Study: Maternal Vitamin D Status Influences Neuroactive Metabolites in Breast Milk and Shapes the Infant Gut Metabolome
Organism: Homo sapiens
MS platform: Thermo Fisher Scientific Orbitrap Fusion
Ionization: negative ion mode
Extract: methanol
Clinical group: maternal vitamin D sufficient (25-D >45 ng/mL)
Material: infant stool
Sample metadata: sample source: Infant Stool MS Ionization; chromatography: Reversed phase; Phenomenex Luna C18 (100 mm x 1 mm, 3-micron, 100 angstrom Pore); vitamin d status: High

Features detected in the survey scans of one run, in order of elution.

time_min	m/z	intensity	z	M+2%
19.83	145.0506	4.0e4	-	-
19.86	362.9826	2.5e4	-	-
19.87	117.0192	5.5e4	-	-
19.87	145.0506	4.0e4	-	-
19.88	112.9855	8.0e4	-	-
19.88	362.9562	2.3e4	-	-
19.92	369.9797	5.6e4	1	-
19.97	117.9286	4.3e4	-	-
19.97	146.9233	1.8e4	-	-
19.98	362.9830	2.4e4	-	-
19.99	595.3847	1.1e5	1	8
20.00	295.1549	3.0e4	1	-
20.00	312.2260	2.4e4	-	-
20.02	117.0192	5.3e4	-	-
20.02	145.0506	4.1e4	-	-
20.03	459.2962	5.9e4	1	-
20.04	429.1950	5.9e4	-	-
20.04	367.1580	2.3e4	-	-
20.05	362.9553	2.4e4	-	-
20.05	146.9233	2.0e4	-	-
20.09	443.2947	1.8e4	1	-
20.09	145.0506	3.7e4	-	-
20.10	117.0192	5.4e4	-	-
20.11	112.9855	8.2e4	-	-
20.11	362.9830	2.2e4	-	-
20.13	482.3568	3.0e4	1	-
20.13	472.2455	2.4e4	-	-
20.13	146.9233	2.3e4	-	-
20.15	481.3534	8.6e4	-	-
20.16	471.2421	8.1e4	-	-
20.18	313.2383	6.6e4	1	-
20.18	400.2523	2.3e4	1	-
20.19	339.1808	2.1e4	-	-
20.20	117.9286	4.0e4	-	-
20.21	582.2128	2.5e4	1	-
20.22	460.2761	2.1e4	1	-
20.22	539.2162	1.8e4	-	-
20.23	145.0506	3.4e4	-	-
20.23	537.2157	2.8e4	-	-
20.24	169.9927	3.7e4	-	-
